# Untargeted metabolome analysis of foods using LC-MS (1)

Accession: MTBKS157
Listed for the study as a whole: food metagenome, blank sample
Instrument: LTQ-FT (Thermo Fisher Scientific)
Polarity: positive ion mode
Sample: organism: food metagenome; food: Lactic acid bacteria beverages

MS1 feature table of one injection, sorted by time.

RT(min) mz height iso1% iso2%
39.62 877.885 2.8e4 85 -
39.65 680.805 5.3e4 65 -
39.65 746.384 3.7e4 36 -
39.68 758.368 3.6e4 16 -
39.68 573.289 2.4e4 - -
39.72 540.340 2.4e4 32 -
39.72 635.820 1.5e4 40 -
39.75 757.700 4.4e4 41 -
39.75 925.537 3.3e4 52 -
39.75 690.489 1.7e4 - -
39.81 659.319 3.6e4 30 23
39.81 690.502 1.9e4 - -
39.84 757.701 3.5e4 154 -
39.84 613.782 1.8e4 - -
39.84 659.300 1.7e4 31 -
39.84 929.439 1.7e4 39 -
39.87 599.305 2.1e4 41 -
39.87 753.290 2.1e4 112 -
39.87 793.853 1.9e4 90 -
39.87 690.511 1.8e4 - -
39.90 780.302 3.7e4 30 -
39.90 780.804 1.6e4 69 -
39.90 726.909 1.4e4 60 -
39.93 520.537 2.8e4 68 -
39.93 690.489 2.3e4 - -
39.93 515.212 1.8e4 57 -
39.93 789.125 1.7e4 - -
39.93 552.396 1.6e4 - -
39.93 779.799 1.6e4 - -
39.96 613.770 2.2e4 - -
39.96 690.665 1.6e4 106 -
40.03 527.267 3.7e4 55 -
40.03 722.365 1.8e4 77 -
40.03 949.968 1.6e4 104 -
40.06 516.253 1.9e4 56 -
40.13 570.796 5.3e4 59 -
40.17 645.304 5.6e4 64 -
40.17 554.793 3.4e4 51 -
40.20 948.452 4.7e4 116 -
40.20 718.360 1.9e4 - -
40.20 892.458 1.8e4 144 -
40.20 690.500 1.6e4 - -
40.20 613.783 1.5e4 - -
40.23 366.181 3.6e4 34 -
40.23 870.879 3.6e4 81 -
40.23 838.081 2.2e4 160 -
40.23 632.637 1.5e4 74 -
40.27 838.750 2.5e4 - -
40.27 321.148 2.4e4 16 -
40.27 636.647 1.7e4 112 -
40.30 685.377 2.3e4 39 -
40.30 753.831 2.0e4 82 -
40.34 663.844 2.8e4 67 -
40.34 620.680 2.0e4 101 -
40.37 753.834 1.7e4 94 -
40.40 635.341 3.1e4 33 -
40.40 806.720 1.5e4 - -
40.43 620.789 5.5e4 63 -
40.43 613.791 1.7e4 - -
40.46 375.199 4.3e4 24 -
40.46 891.432 4.2e4 109 -
40.46 1051.472 2.8e4 97 -
40.46 748.338 2.1e4 67 -
40.46 796.799 2.0e4 80 -
40.46 695.641 1.7e4 124 -
40.50 1128.553 2.1e4 39 -
40.53 690.520 1.7e4 - -
40.56 449.250 4.4e4 22 -
40.56 516.253 2.1e4 68 -
40.56 807.055 1.6e4 - -
40.56 754.038 1.5e4 - -
40.60 867.426 5.5e4 102 -
40.60 752.674 1.5e4 - -
40.63 536.943 2.0e4 72 -
40.63 699.705 1.5e4 88 -
40.66 789.854 3.8e4 79 -
40.66 934.918 1.5e4 77 -
40.69 613.800 1.6e4 - -
40.69 1167.628 1.5e4 74 -
40.71 584.317 4.6e4 73 -
40.71 568.274 2.4e4 49 -
40.71 905.485 1.8e4 52 -
40.71 596.965 1.8e4 92 -
40.71 1128.052 1.7e4 89 -
40.74 1200.574 4.0e4 67 23
40.74 725.336 2.6e4 63 -
40.77 600.772 3.9e4 49 -
40.77 512.645 2.0e4 95 -
40.87 969.528 2.7e4 45 -
40.87 1077.459 2.4e4 99 -
40.87 718.641 1.7e4 144 -
40.90 810.404 6.5e4 93 -
40.90 970.444 2.5e4 98 -
40.90 1040.566 2.0e4 51 -
40.90 641.622 1.5e4 92 -
40.90 520.785 1.5e4 61 -
40.94 645.688 3.4e4 122 -
40.94 613.783 1.8e4 - -
41.00 793.917 3.1e4 - -
41.07 522.609 2.7e4 97 -
41.07 395.176 1.8e4 47 -
41.10 396.224 5.3e4 38 -
41.10 588.283 5.1e4 56 -
41.10 1175.561 4.8e4 54 -
41.10 648.839 2.6e4 57 -
41.10 690.512 2.0e4 - -
41.10 794.418 1.6e4 - -
41.13 684.822 4.5e4 60 -
41.13 592.338 3.1e4 - -
41.13 1020.437 2.3e4 91 -
41.13 450.253 2.1e4 - -
41.13 853.895 2.0e4 83 -
41.13 680.626 1.6e4 107 -
41.16 549.788 2.3e4 63 -
41.16 1098.572 1.8e4 49 -
41.26 793.416 3.4e4 - -
41.26 590.641 2.0e4 - -
41.29 887.004 2.9e4 107 -
41.29 552.396 2.8e4 - -
41.29 519.750 2.3e4 50 -
41.29 424.924 2.1e4 - -
41.29 324.207 1.6e4 - -
41.32 894.886 6.0e4 - -
41.32 690.524 6.0e4 - -
41.32 613.801 5.7e4 - -
41.32 843.093 5.3e4 - -
41.32 605.242 4.7e4 - -
41.32 789.168 4.3e4 - -
41.32 1120.607 4.1e4 - -
41.32 1124.107 3.8e4 - -
41.32 1192.183 3.3e4 112 -
41.32 894.386 3.2e4 80 -
41.32 675.746 3.2e4 - -
41.32 1127.629 3.1e4 - -
41.32 880.966 3.1e4 73 -
41.32 1122.355 3.0e4 - -
41.32 176.187 2.8e4 - -
41.32 880.982 2.3e4 98 -
41.32 502.203 2.2e4 - -
41.32 1125.865 2.1e4 - -
41.32 890.641 1.9e4 62 -
41.32 482.099 1.7e4 - -
41.32 1074.192 1.7e4 - -
41.32 1187.192 1.6e4 - -
41.32 561.632 1.5e4 - -
41.32 1187.528 1.5e4 - -
41.32 840.142 1.5e4 - -
41.32 1129.398 1.5e4 - -
41.35 613.790 5.7e4 - -
41.35 519.209 5.5e4 22 -
41.35 627.802 5.2e4 63 -
41.35 562.070 5.0e4 - -
41.35 517.716 4.9e4 - -
41.35 894.636 4.8e4 90 -
41.35 907.362 4.4e4 - -
41.35 516.972 4.1e4 - -
41.35 967.413 4.1e4 - -
41.35 677.017 3.9e4 - -
41.35 612.644 3.8e4 - -
41.35 552.416 3.5e4 - -
41.35 748.640 3.1e4 - -
41.35 394.586 3.1e4 - -
41.35 518.461 3.0e4 - -
41.35 613.688 2.8e4 - -
41.35 880.402 2.5e4 - -
41.35 1073.856 2.5e4 - -
41.35 610.566 2.4e4 - -
41.35 481.133 2.4e4 - -
41.35 847.061 2.3e4 - -
41.35 839.162 2.1e4 - -
41.35 884.453 2.1e4 - -
41.35 460.344 2.1e4 - -
41.35 176.287 2.0e4 - -
41.35 502.192 2.0e4 - -
41.35 884.205 2.0e4 60 -
41.35 1174.801 2.0e4 - -
41.35 518.835 1.9e4 - -
41.35 881.454 1.9e4 - -
41.35 1321.615 1.8e4 - -
41.35 518.089 1.8e4 - -
41.35 845.072 1.8e4 - -
41.35 560.757 1.8e4 - -
41.35 483.719 1.8e4 - -
41.35 604.914 1.8e4 - -
41.35 1353.985 1.7e4 - -
41.35 479.850 1.7e4 - -
41.35 751.767 1.7e4 - -
41.35 1343.876 1.6e4 - -
41.35 562.509 1.6e4 - -
41.35 519.584 1.6e4 63 -
41.35 559.449 1.6e4 - -
41.35 481.777 1.5e4 - -
41.39 537.653 5.3e4 - -
41.39 1073.523 2.8e4 - -
41.39 552.409 2.8e4 - -
41.39 1380.946 2.6e4 - -
41.39 892.883 2.4e4 77 -
41.39 424.929 2.2e4 - -
41.39 1104.772 2.0e4 - -
41.39 920.669 2.0e4 - -
